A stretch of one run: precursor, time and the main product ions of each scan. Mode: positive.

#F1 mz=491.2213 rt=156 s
427.2242[7%] | 263.0750[13%] | 246.0476[9%] | 244.1346[8%] | 230.1630[16%] | 229.1600[100%] | 199.0767[7%] | 183.1541[10%] | 183.0527[7%] | 182.0503[65%] | 171.0819[24%] | 154.0561[6%] | 101.0296[6%] | 70.0722[11%]

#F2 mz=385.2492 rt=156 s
286.1812[71%] | 244.1706[100%] | 217.1391[39%] | 211.1500[39%] | 196.0661[40%] | 195.0817[50%] | 183.1545[83%] | 178.0550[22%] | 169.1398[23%] | 167.0871[54%] | 147.1184[43%] | 129.1085[28%] | 84.0511[29%] | 70.0725[63%]

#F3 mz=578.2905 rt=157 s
514.2932[24%] | 428.2191[23%] | 376.1950[34%] | 350.1435[24%] | 332.1331[27%] | 331.1669[14%] | 312.1965[20%] | 268.1355[15%] | 259.0798[16%] | 230.1631[14%] | 229.1602[100%] | 217.1360[17%] | 203.1081[15%] | 185.0980[25%]

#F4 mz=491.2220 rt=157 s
427.2242[6%] | 263.0748[14%] | 246.0487[8%] | 244.1349[8%] | 230.1632[14%] | 229.1601[100%] | 199.0764[6%] | 183.1547[9%] | 183.0540[8%] | 182.0502[67%] | 171.0821[24%] | 154.0560[6%] | 101.0294[6%] | 70.0721[10%]

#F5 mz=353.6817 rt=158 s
260.2030[27%] | 245.0819[24%] | 233.1016[20%] | 217.0872[17%] | 201.1289[24%] | 181.0665[17%] | 175.0959[32%] | 147.1190[65%] | 130.0924[49%] | 129.1081[35%] | 127.0927[100%] | 104.0591[39%] | 86.1032[35%] | 84.0875[32%]

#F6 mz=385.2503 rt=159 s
286.1819[54%] | 244.1711[100%] | 217.1385[43%] | 211.1501[29%] | 196.0667[36%] | 195.0819[45%] | 183.1549[64%] | 178.0558[25%] | 167.0874[56%] | 147.1186[42%] | 130.0921[24%] | 129.1078[27%] | 110.0775[30%] | 70.0725[60%]

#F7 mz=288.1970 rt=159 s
175.1136[16%] | 161.0777[5%] | 157.1030[5%] | 143.1242[16%] | 129.1080[41%] | 120.0872[10%] | 118.0924[24%] | 116.0769[5%] | 110.0774[12%] | 86.1033[100%] | 84.0880[16%] | 84.0506[5%] | 72.0881[8%] | 70.0726[11%]

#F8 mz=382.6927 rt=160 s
314.6575[31%] | 266.1305[42%] | 244.1714[100%] | 217.1383[41%] | 207.1548[52%] | 196.0669[38%] | 195.0825[43%] | 183.1553[38%] | 167.0876[54%] | 155.0985[33%] | 147.1191[42%] | 110.0775[73%] | 84.0510[27%] | 70.0725[56%]

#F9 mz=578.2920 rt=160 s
500.2429[14%] | 428.2204[16%] | 419.7268[15%] | 376.1960[17%] | 363.1840[36%] | 315.1725[16%] | 314.6577[39%] | 314.1772[100%] | 266.1307[35%] | 235.1248[26%] | 229.1607[50%] | 217.1246[63%] | 155.0984[16%] | 110.0776[17%]

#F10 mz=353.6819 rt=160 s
260.2032[25%] | 245.0831[26%] | 201.1300[24%] | 175.0954[34%] | 147.1191[63%] | 130.0926[49%] | 129.1083[67%] | 127.0925[100%] | 120.0872[26%] | 110.0774[43%] | 104.0588[32%] | 86.1035[45%] | 84.0875[54%] | 84.0513[28%]

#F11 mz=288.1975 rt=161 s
175.1133[14%] | 151.0923[5%] | 143.1236[12%] | 130.0706[5%] | 129.1084[38%] | 120.0867[12%] | 118.0927[16%] | 116.0770[6%] | 110.0772[10%] | 86.1033[100%] | 84.0868[12%] | 84.0511[5%] | 72.0884[8%] | 70.0729[13%]

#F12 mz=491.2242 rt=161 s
427.2250[6%] | 263.0758[13%] | 246.0493[9%] | 230.1642[15%] | 229.1611[100%] | 199.0775[6%] | 183.1557[8%] | 183.0547[8%] | 182.0512[70%] | 171.0828[23%] | 164.0408[6%] | 154.0565[6%] | 101.0301[6%] | 70.0727[9%]

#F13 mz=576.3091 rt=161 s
573.3215[12%] | 500.2440[15%] | 428.2210[12%] | 419.7273[13%] | 363.1842[38%] | 315.1726[19%] | 314.6583[40%] | 314.1777[100%] | 266.1312[36%] | 235.1253[28%] | 229.1609[25%] | 217.1249[69%] | 155.0989[17%] | 110.0777[20%]

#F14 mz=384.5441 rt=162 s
363.1844[29%] | 314.6580[41%] | 266.1311[63%] | 259.1420[29%] | 244.1719[46%] | 235.1254[25%] | 217.1337[21%] | 195.0828[21%] | 183.1557[25%] | 167.0879[23%] | 155.0992[50%] | 110.0778[100%] | 84.0514[26%] | 70.0726[47%]

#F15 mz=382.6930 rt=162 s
363.1847[26%] | 314.6583[34%] | 266.1312[58%] | 259.1417[28%] | 244.1718[79%] | 217.1376[30%] | 196.0671[27%] | 195.0828[34%] | 167.0877[41%] | 155.0992[48%] | 147.1192[33%] | 110.0778[100%] | 84.0516[27%] | 70.0728[49%]

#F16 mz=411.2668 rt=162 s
214.1331[12%] | 213.1298[100%] | 199.1502[3%] | 171.1555[11%] | 129.1091[3%] | 116.0768[16%] | 72.0884[5%] | 70.0727[10%]

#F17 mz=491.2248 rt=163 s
427.2259[7%] | 263.0764[14%] | 246.0500[9%] | 230.1647[15%] | 229.1615[100%] | 199.0781[7%] | 183.1557[9%] | 183.0550[7%] | 182.0515[66%] | 171.0832[28%] | 164.0411[6%] | 154.0565[7%] | 101.0303[6%] | 70.0729[11%]

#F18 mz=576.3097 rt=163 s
500.2444[14%] | 428.2213[22%] | 419.7280[14%] | 363.1848[38%] | 331.1681[13%] | 315.1748[19%] | 314.6586[39%] | 314.1780[100%] | 266.1312[37%] | 235.1256[29%] | 229.1613[39%] | 217.1255[71%] | 155.0992[18%] | 110.0779[19%]

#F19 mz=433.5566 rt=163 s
413.1678[71%] | 388.6783[40%] | 388.1771[90%] | 363.1858[44%] | 349.1693[41%] | 332.6592[44%] | 310.1495[69%] | 285.1086[82%] | 278.1508[44%] | 221.1105[71%] | 217.1252[77%] | 110.0781[100%] | 101.0777[47%] | 70.0727[69%]

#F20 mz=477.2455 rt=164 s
413.2472[4%] | 249.0973[21%] | 230.1642[14%] | 229.1614[100%] | 214.0600[28%] | 185.0987[6%] | 168.0721[21%] | 167.0877[4%] | 157.1040[37%] | 151.0691[40%] | 150.0616[35%] | 124.0460[6%] | 74.0675[4%] | 70.0727[9%]

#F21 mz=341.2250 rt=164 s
341.2265[26%] | 244.1723[100%] | 244.1395[12%] | 226.1612[20%] | 169.1407[15%] | 147.1195[44%] | 136.0832[24%] | 130.0934[26%] | 129.1092[60%] | 120.0870[27%] | 110.0776[34%] | 86.1040[24%] | 84.0882[23%] | 70.0730[47%]

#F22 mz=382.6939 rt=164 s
264.1414[18%] | 244.1727[100%] | 217.1402[36%] | 196.0676[36%] | 195.0834[43%] | 185.0990[18%] | 178.0567[24%] | 167.0885[52%] | 147.1197[41%] | 130.0932[18%] | 129.1090[19%] | 110.0779[22%] | 84.0517[18%] | 70.0730[32%]

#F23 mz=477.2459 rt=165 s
312.1986[4%] | 249.0974[21%] | 230.1647[16%] | 229.1617[100%] | 214.0602[28%] | 185.0989[7%] | 168.0725[22%] | 167.0881[5%] | 157.1041[38%] | 151.0692[40%] | 150.0617[36%] | 124.0462[6%] | 74.0675[4%] | 70.0730[9%]

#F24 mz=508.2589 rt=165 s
508.2602[69%] | 437.2208[7%] | 420.2145[6%] | 419.2118[24%] | 392.2193[10%] | 391.2166[38%] | 228.1231[8%] | 227.1207[65%] | 209.1103[10%] | 166.0676[5%] | 156.0837[6%] | 111.0807[7%] | 110.0780[100%] | 86.1035[10%]

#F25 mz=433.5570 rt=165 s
413.1689[60%] | 388.1783[74%] | 332.6613[34%] | 310.1509[66%] | 285.1086[61%] | 221.1103[59%] | 217.1258[76%] | 207.1309[36%] | 129.1088[48%] | 110.0779[100%] | 101.0782[50%] | 86.1034[55%] | 84.0510[35%] | 70.0730[70%]

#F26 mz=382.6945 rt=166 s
264.1418[18%] | 244.1730[100%] | 217.1407[38%] | 196.0677[36%] | 195.0834[42%] | 185.0991[18%] | 178.0569[24%] | 167.0885[51%] | 147.1199[40%] | 130.0931[19%] | 129.1093[20%] | 120.0877[17%] | 102.0620[17%] | 70.0730[31%]

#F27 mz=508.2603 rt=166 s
508.2606[63%] | 437.2225[6%] | 420.2153[6%] | 419.2120[23%] | 392.2199[9%] | 391.2169[36%] | 228.1236[8%] | 227.1209[61%] | 209.1103[10%] | 166.0681[5%] | 156.0840[5%] | 111.0808[7%] | 110.0782[100%] | 86.1038[9%]

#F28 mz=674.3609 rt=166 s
674.3606[3%] | 505.2572[7%] | 504.2543[22%] | 407.2005[5%] | 268.1729[6%] | 261.1306[8%] | 245.1392[13%] | 244.1363[100%] | 233.1355[13%] | 227.1098[3%] | 171.1197[3%] | 147.0832[10%] | 143.1245[3%] | 70.0728[3%]

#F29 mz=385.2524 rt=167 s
286.1833[28%] | 264.1418[21%] | 244.1727[100%] | 217.1405[39%] | 196.0676[36%] | 195.0833[45%] | 183.1561[34%] | 178.0567[26%] | 167.0884[54%] | 147.1197[44%] | 130.0931[22%] | 129.1091[21%] | 84.0517[20%] | 70.0729[39%]

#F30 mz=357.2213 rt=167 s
226.1257[66%] | 198.1312[26%] | 197.1353[20%] | 183.1559[17%] | 181.1400[16%] | 148.0673[32%] | 130.0569[25%] | 129.1093[100%] | 115.0934[41%] | 102.0619[20%] | 86.1036[51%] | 84.0880[36%] | 84.0516[42%] | 70.0727[25%]

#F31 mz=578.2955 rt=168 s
514.2969[24%] | 376.1984[33%] | 350.1462[23%] | 332.1356[25%] | 314.1790[13%] | 312.1996[21%] | 268.1375[15%] | 259.0821[16%] | 230.1652[15%] | 229.1622[100%] | 217.1280[11%] | 203.1100[16%] | 185.0994[27%] | 120.0547[11%]

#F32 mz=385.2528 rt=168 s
286.1837[35%] | 244.1732[100%] | 217.1407[41%] | 196.0679[35%] | 195.0836[47%] | 185.0994[21%] | 183.1564[45%] | 178.0571[26%] | 167.0888[56%] | 147.1199[45%] | 130.0931[21%] | 129.1092[22%] | 84.0518[22%] | 70.0730[46%]

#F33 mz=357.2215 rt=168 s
228.1778[16%] | 226.1259[61%] | 198.1309[27%] | 183.1567[18%] | 181.1405[16%] | 148.0676[31%] | 130.0574[26%] | 129.1093[100%] | 115.0934[36%] | 102.0621[19%] | 86.1038[42%] | 84.0881[37%] | 84.0517[41%] | 70.0728[19%]

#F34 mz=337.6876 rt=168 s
261.1310[13%] | 245.1405[11%] | 244.1366[100%] | 233.1361[61%] | 227.1100[27%] | 171.1199[12%] | 147.0836[89%] | 143.1247[91%] | 136.0828[54%] | 130.0568[57%] | 129.1093[17%] | 84.0519[14%] | 72.0887[31%] | 70.0730[62%]

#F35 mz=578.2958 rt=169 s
514.2973[23%] | 428.2228[16%] | 376.1989[32%] | 350.1466[24%] | 332.1362[24%] | 314.1796[21%] | 312.2000[24%] | 268.1374[16%] | 259.0826[18%] | 230.1655[14%] | 229.1622[100%] | 217.1289[16%] | 203.1098[17%] | 185.0993[28%]

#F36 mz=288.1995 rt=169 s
215.1460[3%] | 175.1154[18%] | 171.1196[5%] | 157.1043[4%] | 143.1248[9%] | 129.1091[36%] | 118.0932[24%] | 110.0775[3%] | 87.1072[5%] | 86.1039[100%] | 84.0885[2%] | 72.0883[11%] | 70.0738[4%] | 69.0776[5%]

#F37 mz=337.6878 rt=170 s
261.1309[16%] | 245.1395[11%] | 244.1369[100%] | 233.1360[61%] | 227.1104[28%] | 171.1202[11%] | 147.0837[83%] | 143.1250[91%] | 136.0826[49%] | 130.0568[63%] | 129.1095[11%] | 84.0519[13%] | 72.0884[30%] | 70.0731[59%]

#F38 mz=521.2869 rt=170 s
314.1788[62%] | 259.1011[20%] | 245.1210[100%] | 244.1368[52%] | 229.1261[29%] | 227.1199[20%] | 217.1255[59%] | 201.1305[43%] | 147.0829[19%] | 129.1092[72%] | 110.0781[37%] | 102.0628[18%] | 86.1040[22%] | 70.0730[25%]

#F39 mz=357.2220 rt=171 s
228.1780[17%] | 226.1263[66%] | 210.1678[17%] | 198.1314[29%] | 183.1566[19%] | 181.1411[19%] | 148.0676[31%] | 130.0570[25%] | 129.1094[100%] | 115.0938[44%] | 86.1038[36%] | 84.0885[34%] | 84.0518[46%] | 70.0733[22%]

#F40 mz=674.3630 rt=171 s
674.3630[3%] | 505.2586[7%] | 504.2558[22%] | 407.2021[5%] | 268.1737[6%] | 261.1315[9%] | 245.1398[13%] | 244.1371[100%] | 233.1362[14%] | 227.1105[3%] | 171.1201[3%] | 147.0838[10%] | 143.1252[3%] | 70.0730[3%]

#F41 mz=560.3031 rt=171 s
344.1901[4%] | 330.2111[6%] | 232.1083[6%] | 231.1053[52%] | 218.1289[11%] | 217.1259[100%] | 211.1516[2%] | 204.1135[3%] | 203.1102[35%] | 199.1152[3%] | 185.0995[3%] | 183.1566[3%] | 86.1038[5%] | 70.0731[6%]

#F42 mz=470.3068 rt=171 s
470.3084[23%] | 357.2227[47%] | 302.1789[16%] | 260.1686[32%] | 211.1519[66%] | 197.1362[16%] | 184.1595[12%] | 183.1567[100%] | 169.1413[42%] | 155.0888[27%] | 147.0838[56%] | 130.0572[16%] | 86.1037[18%] | 70.0732[22%]

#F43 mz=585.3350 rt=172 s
585.3361[32%] | 486.2660[32%] | 345.1936[18%] | 344.1906[100%] | 339.2120[14%] | 325.1955[15%] | 242.1577[19%] | 229.1261[21%] | 227.1104[47%] | 226.1266[47%] | 215.1465[15%] | 199.1151[28%] | 197.1359[17%] | 131.1252[18%]

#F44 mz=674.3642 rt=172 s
674.3651[3%] | 505.2596[7%] | 504.2570[22%] | 407.2029[5%] | 268.1742[6%] | 261.1317[8%] | 245.1404[13%] | 244.1375[100%] | 233.1367[14%] | 227.1109[3%] | 171.1207[3%] | 147.0842[11%] | 143.1254[3%] | 70.0733[3%]

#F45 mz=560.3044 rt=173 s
344.1911[4%] | 330.2114[5%] | 232.1088[6%] | 231.1058[53%] | 218.1291[11%] | 217.1263[100%] | 211.1520[3%] | 204.1136[4%] | 203.1106[38%] | 199.1161[3%] | 185.0994[3%] | 183.1571[4%] | 86.1042[6%] | 70.0732[7%]

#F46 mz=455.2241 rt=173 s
436.2404[10%] | 323.1550[8%] | 266.1333[8%] | 216.1501[13%] | 215.1470[100%] | 213.0952[7%] | 195.0843[8%] | 181.1053[6%] | 169.1412[13%] | 167.0895[9%] | 155.0978[6%] | 110.0784[11%] | 84.0521[9%] | 70.0732[19%]

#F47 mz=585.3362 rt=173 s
585.3373[34%] | 486.2672[33%] | 345.1939[20%] | 344.1909[100%] | 339.2118[14%] | 325.1964[16%] | 242.1584[19%] | 229.1263[19%] | 227.1109[46%] | 226.1266[47%] | 199.1156[28%] | 197.1362[18%] | 131.1253[17%] | 86.1040[11%]

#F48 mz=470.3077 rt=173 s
470.3076[20%] | 357.2228[44%] | 260.1687[30%] | 211.1517[67%] | 184.1610[12%] | 183.1568[100%] | 169.1410[19%] | 155.0893[17%] | 147.0838[59%] | 130.0572[13%] | 129.1097[19%] | 110.0790[13%] | 86.1039[26%] | 70.0732[24%]

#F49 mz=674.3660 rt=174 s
674.3660[3%] | 505.2608[7%] | 504.2578[24%] | 407.2032[6%] | 268.1746[6%] | 261.1324[9%] | 245.1408[14%] | 244.1380[100%] | 233.1371[14%] | 227.1113[4%] | 171.1209[3%] | 147.0843[11%] | 143.1257[3%] | 70.0734[3%]

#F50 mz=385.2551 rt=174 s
273.1733[3%] | 272.1698[26%] | 255.1432[4%] | 226.1635[3%] | 216.1505[9%] | 215.1476[100%] | 171.1208[4%] | 169.1418[7%] | 156.0927[3%] | 155.0896[40%] | 143.1258[4%] | 127.0943[38%] | 86.1042[8%] | 70.0734[16%]

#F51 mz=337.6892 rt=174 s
261.1324[14%] | 245.1414[10%] | 244.1380[100%] | 234.1402[7%] | 233.1370[63%] | 227.1110[27%] | 171.1212[14%] | 147.0844[85%] | 143.1258[87%] | 136.0834[50%] | 130.0576[53%] | 84.0526[13%] | 72.0890[34%] | 70.0734[62%]

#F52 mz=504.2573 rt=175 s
245.1230[30%] | 244.1383[100%] | 233.1369[23%] | 233.1038[22%] | 227.1203[26%] | 215.1472[22%] | 201.1319[20%] | 197.1374[26%] | 147.0844[38%] | 130.0585[23%] | 129.1095[27%] | 110.0787[59%] | 86.1042[32%] | 70.0726[25%]

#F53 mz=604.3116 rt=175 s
604.3121[80%] | 490.2496[26%] | 489.2466[92%] | 461.2514[18%] | 441.2457[35%] | 360.2021[44%] | 327.1842[17%] | 326.1812[90%] | 261.1324[100%] | 233.1372[67%] | 227.1113[76%] | 197.1369[56%] | 169.1417[49%] | 136.0834[47%]

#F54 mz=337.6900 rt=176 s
261.1330[15%] | 245.1418[9%] | 244.1387[100%] | 233.1377[56%] | 227.1114[28%] | 171.1219[10%] | 147.0849[79%] | 143.1260[86%] | 136.0838[51%] | 130.0580[54%] | 110.0796[12%] | 84.0527[11%] | 72.0891[35%] | 70.0737[60%]

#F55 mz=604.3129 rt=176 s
604.3135[82%] | 490.2508[26%] | 489.2477[88%] | 461.2525[19%] | 441.2472[35%] | 360.2034[45%] | 326.1816[90%] | 262.1362[18%] | 261.1331[100%] | 233.1378[65%] | 227.1119[76%] | 197.1373[55%] | 169.1419[47%] | 136.0837[48%]

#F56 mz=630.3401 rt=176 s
630.3406[30%] | 415.2310[7%] | 391.2095[10%] | 387.2145[8%] | 385.2561[9%] | 369.2035[8%] | 272.1701[6%] | 245.1409[14%] | 244.1387[100%] | 240.1437[8%] | 227.1122[5%] | 215.1482[17%] | 147.0848[15%] | 129.1102[5%]

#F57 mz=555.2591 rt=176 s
553.3488[4%] | 408.1890[2%] | 284.1571[3%] | 283.1544[13%] | 246.1260[13%] | 245.1227[100%] | 244.1387[25%] | 227.1119[3%] | 211.1531[6%] | 183.1576[4%] | 147.0845[5%] | 136.0838[25%] | 120.0887[17%] | 70.0736[7%]

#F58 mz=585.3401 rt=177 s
585.3408[34%] | 486.2702[35%] | 345.1964[20%] | 344.1931[100%] | 339.2140[16%] | 325.1978[16%] | 242.1597[19%] | 229.1276[20%] | 227.1125[48%] | 226.1283[52%] | 199.1169[28%] | 198.1339[14%] | 197.1376[18%] | 131.1262[18%]

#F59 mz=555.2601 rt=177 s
553.3498[5%] | 284.1579[3%] | 283.1546[14%] | 246.1264[13%] | 245.1232[100%] | 244.1390[32%] | 227.1122[3%] | 211.1534[8%] | 183.1579[5%] | 148.0690[2%] | 147.0850[6%] | 136.0839[25%] | 120.0889[17%] | 70.0737[8%]

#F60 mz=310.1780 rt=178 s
300.1812[13%] | 245.1790[13%] | 245.1385[12%] | 244.1753[100%] | 226.1647[15%] | 218.1447[6%] | 217.1427[41%] | 147.1213[60%] | 130.0946[36%] | 129.1105[31%] | 120.0889[45%] | 104.0614[28%] | 84.0891[23%] | 70.0736[57%]

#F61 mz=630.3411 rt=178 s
630.3417[29%] | 416.2349[15%] | 415.2316[72%] | 391.2094[11%] | 385.2570[21%] | 284.1343[32%] | 272.1705[17%] | 245.1407[15%] | 244.1390[100%] | 243.1439[10%] | 215.1484[45%] | 186.1328[14%] | 155.0902[17%] | 147.0848[16%]

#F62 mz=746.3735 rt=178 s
746.3740[100%] | 683.3770[21%] | 682.3741[49%] | 488.3007[11%] | 475.2148[8%] | 356.1390[7%] | 259.0847[11%] | 245.1783[7%] | 245.1381[5%] | 244.1754[55%] | 244.1406[9%] | 226.1646[9%] | 218.1463[5%] | 217.1428[31%]

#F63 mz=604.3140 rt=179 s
604.3145[76%] | 490.2519[24%] | 489.2487[86%] | 461.2529[18%] | 441.2477[33%] | 360.2038[43%] | 326.1822[89%] | 261.1335[100%] | 233.1381[65%] | 227.1121[76%] | 197.1376[58%] | 169.1423[53%] | 136.0840[52%] | 116.0785[18%]

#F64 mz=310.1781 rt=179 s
300.1831[12%] | 245.1784[10%] | 245.1383[10%] | 244.1758[100%] | 226.1651[15%] | 217.1430[37%] | 147.1209[68%] | 130.0952[34%] | 129.1108[44%] | 120.0890[48%] | 110.0795[11%] | 104.0610[38%] | 84.0889[34%] | 70.0739[53%]

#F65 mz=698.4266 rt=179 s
529.3206[18%] | 528.3177[56%] | 482.3115[29%] | 383.2412[16%] | 318.1767[44%] | 313.2061[17%] | 312.2028[100%] | 294.1918[19%] | 268.1757[25%] | 217.1276[60%] | 215.1481[11%] | 211.1534[48%] | 183.1580[34%] | 171.1216[9%]

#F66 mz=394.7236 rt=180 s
371.2525[72%] | 286.1610[87%] | 269.1345[35%] | 258.1654[41%] | 243.1439[26%] | 241.1389[100%] | 209.1481[34%] | 197.1372[30%] | 132.1104[43%] | 110.0793[32%] | 102.0629[43%] | 86.1047[62%] | 84.0526[42%] | 70.0736[43%]

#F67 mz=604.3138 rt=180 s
604.3141[69%] | 490.2513[24%] | 489.2484[80%] | 441.2474[33%] | 360.2039[44%] | 326.1822[90%] | 262.1364[18%] | 261.1335[100%] | 233.1380[69%] | 227.1122[79%] | 197.1375[61%] | 169.1423[56%] | 136.0840[55%] | 116.0787[18%]

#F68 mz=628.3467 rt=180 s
416.2345[24%] | 415.2315[100%] | 397.2208[5%] | 318.1771[7%] | 302.1458[6%] | 285.1372[6%] | 284.1344[43%] | 256.1391[7%] | 244.1405[8%] | 243.1436[14%] | 214.1282[6%] | 187.0796[7%] | 186.1326[20%] | 155.0902[20%]

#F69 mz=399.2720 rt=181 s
230.1679[10%] | 229.1641[100%] | 215.1489[5%] | 201.1326[5%] | 183.1582[10%] | 171.1218[4%] | 143.1264[25%] | 139.0950[6%] | 129.1100[4%] | 116.0783[4%] | 110.0791[5%] | 86.1047[7%] | 72.0892[6%] | 70.0737[23%]

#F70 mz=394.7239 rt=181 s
371.2527[56%] | 332.2186[52%] | 286.1617[66%] | 241.1397[88%] | 229.1655[88%] | 209.1489[80%] | 183.1590[59%] | 183.1224[48%] | 139.0958[52%] | 129.1105[57%] | 120.0891[54%] | 110.0792[82%] | 86.1046[90%] | 70.0737[100%]

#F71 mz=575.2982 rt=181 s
575.2985[30%] | 429.2286[23%] | 428.2269[100%] | 331.1726[59%] | 245.1383[44%] | 226.1281[28%] | 217.1425[71%] | 211.1536[22%] | 203.0939[31%] | 183.1581[39%] | 175.0986[57%] | 127.0948[38%] | 120.0889[37%] | 70.0737[27%]

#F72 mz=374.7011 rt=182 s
245.1786[12%] | 244.1756[100%] | 233.1053[19%] | 226.1648[14%] | 217.1432[33%] | 185.1012[43%] | 167.0904[92%] | 147.1215[42%] | 130.0947[19%] | 129.1105[18%] | 122.0682[11%] | 120.0891[15%] | 104.0611[14%] | 70.0738[25%]

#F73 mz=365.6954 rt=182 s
244.1752[75%] | 226.1663[14%] | 217.1433[26%] | 168.0939[11%] | 167.0903[100%] | 147.1222[39%] | 130.0943[24%] | 129.1110[40%] | 120.0894[22%] | 110.0796[31%] | 86.1060[12%] | 84.0894[20%] | 84.0537[9%] | 70.0739[47%]

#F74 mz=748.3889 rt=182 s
748.3895[89%] | 746.3743[36%] | 730.3790[8%] | 682.3745[19%] | 489.3048[12%] | 488.3011[38%] | 358.1548[11%] | 261.1006[19%] | 245.1783[13%] | 245.1378[13%] | 244.1754[100%] | 233.1052[10%] | 226.1648[12%] | 217.1431[29%]

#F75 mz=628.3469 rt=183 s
416.2348[23%] | 415.2316[100%] | 318.1772[6%] | 302.1455[6%] | 285.1382[7%] | 284.1344[44%] | 261.1545[6%] | 256.1388[7%] | 244.1406[10%] | 243.1438[23%] | 215.1482[6%] | 187.0802[8%] | 186.1329[20%] | 155.0903[21%]

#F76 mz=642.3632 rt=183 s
525.2815[6%] | 473.2575[25%] | 472.2547[100%] | 455.2282[14%] | 375.2000[10%] | 357.1885[12%] | 356.1757[7%] | 355.1732[36%] | 258.1187[6%] | 227.1310[9%] | 226.1283[74%] | 198.1327[18%] | 115.0948[9%] | 70.0737[7%]

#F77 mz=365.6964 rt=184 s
253.1385[29%] | 244.1764[81%] | 226.1659[21%] | 217.1440[31%] | 167.0907[100%] | 155.0917[24%] | 147.1214[34%] | 129.1112[56%] | 120.0895[39%] | 110.0793[51%] | 86.1052[41%] | 84.0880[30%] | 84.0526[28%] | 70.0742[52%]

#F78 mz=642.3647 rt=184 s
473.2590[26%] | 472.2559[100%] | 455.2292[15%] | 375.2002[9%] | 357.1894[12%] | 356.1759[7%] | 355.1740[38%] | 258.1198[7%] | 244.1398[7%] | 227.1313[10%] | 226.1290[79%] | 198.1335[20%] | 115.0951[11%] | 70.0740[7%]

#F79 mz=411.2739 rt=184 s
299.1912[7%] | 298.1877[47%] | 216.1517[9%] | 215.1491[79%] | 197.1382[40%] | 181.1065[30%] | 170.1460[6%] | 169.1429[53%] | 154.1146[9%] | 153.1112[100%] | 141.1476[13%] | 112.1206[14%] | 98.1050[9%] | 70.0740[14%]

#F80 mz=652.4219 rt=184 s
652.4225[4%] | 441.2684[5%] | 440.2653[19%] | 409.2950[7%] | 311.2275[4%] | 310.2245[19%] | 245.1426[15%] | 244.1399[100%] | 213.1698[14%] | 197.1381[13%] | 185.1744[7%] | 169.1429[17%] | 147.0853[12%] | 70.0739[4%]

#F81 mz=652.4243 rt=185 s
652.4241[5%] | 441.2692[5%] | 440.2662[21%] | 409.2958[7%] | 310.2252[23%] | 245.1431[18%] | 244.1406[100%] | 227.1133[5%] | 213.1702[19%] | 197.1385[16%] | 185.1747[10%] | 169.1431[22%] | 147.0856[16%] | 70.0740[6%]

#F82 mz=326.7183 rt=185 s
244.1407[100%] | 227.1136[32%] | 213.1704[33%] | 211.1546[13%] | 197.1390[17%] | 185.1750[63%] | 183.1591[13%] | 169.1434[78%] | 147.0859[90%] | 130.0589[55%] | 86.1052[43%] | 84.0532[12%] | 72.0897[31%] | 70.0741[66%]

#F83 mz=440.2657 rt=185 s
391.2493[20%] | 245.1438[18%] | 244.1409[100%] | 227.1135[18%] | 226.1291[25%] | 197.1387[12%] | 169.1434[33%] | 147.0856[46%] | 136.0849[36%] | 130.0591[15%] | 129.1114[38%] | 86.1048[16%] | 84.0526[14%] | 70.0743[28%]

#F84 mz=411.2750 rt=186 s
299.1917[7%] | 298.1881[51%] | 216.1526[7%] | 215.1496[75%] | 197.1393[40%] | 185.1749[9%] | 181.1069[29%] | 169.1436[55%] | 154.1151[10%] | 153.1117[100%] | 141.1477[12%] | 112.1205[13%] | 98.1054[7%] | 70.0742[16%]

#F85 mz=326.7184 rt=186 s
244.1405[100%] | 227.1135[33%] | 213.1704[31%] | 211.1543[12%] | 197.1389[18%] | 185.1749[63%] | 183.1593[12%] | 169.1434[78%] | 147.0857[89%] | 130.0590[56%] | 86.1052[46%] | 84.0531[12%] | 72.0897[31%] | 70.0742[68%]

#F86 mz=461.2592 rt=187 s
233.1063[3%] | 230.1688[15%] | 229.1656[100%] | 223.1657[2%] | 206.1139[3%] | 205.1111[23%] | 183.1592[5%] | 158.1097[4%] | 157.1068[42%] | 110.0802[2%] | 104.0617[3%] | 101.0795[4%] | 70.0741[12%]

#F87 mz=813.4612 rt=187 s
813.4620[35%] | 598.3474[21%] | 597.3441[59%] | 529.3240[30%] | 528.3210[100%] | 496.2939[15%] | 383.2067[14%] | 318.1787[41%] | 313.2080[17%] | 312.2046[89%] | 294.1937[17%] | 217.1290[44%] | 211.1549[29%] | 183.1593[20%]

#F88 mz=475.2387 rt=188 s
247.0859[2%] | 230.1686[15%] | 229.1657[100%] | 220.0931[3%] | 219.0904[21%] | 183.1592[6%] | 172.0892[3%] | 171.0862[31%] | 159.0684[4%] | 153.0753[5%] | 104.0616[4%] | 70.0741[13%]

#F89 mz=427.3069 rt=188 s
328.2358[2%] | 216.1530[12%] | 215.1497[100%] | 213.1703[3%] | 185.1751[15%] | 169.1434[5%] | 86.1049[9%] | 72.0897[5%] | 70.0743[13%]

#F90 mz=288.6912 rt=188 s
251.1618[17%] | 224.1686[5%] | 223.1660[42%] | 206.1390[4%] | 179.1468[4%] | 178.1438[41%] | 138.0750[4%] | 116.0794[23%] | 111.0828[6%] | 110.0800[100%] | 95.0691[4%] | 93.0533[3%] | 86.1051[6%] | 70.0740[14%]

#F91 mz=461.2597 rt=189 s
251.1617[20%] | 230.1686[14%] | 229.1655[100%] | 223.1662[38%] | 217.1449[6%] | 211.1539[6%] | 205.1109[24%] | 201.1333[8%] | 183.1591[13%] | 178.1442[12%] | 157.1067[45%] | 120.0894[6%] | 110.0800[33%] | 70.0742[22%]

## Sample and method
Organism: Staphylococcus aureus
Acquired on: maXis
Preparation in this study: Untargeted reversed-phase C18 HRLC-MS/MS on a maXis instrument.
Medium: RPMI
Method: RP-C18 untargeted LC-MS/MS, maXis
Study: UCSD U01 iARM Set01 COM01 RPMI Metabolomics Untargeted RP-C18
Keywords: UCSD U01
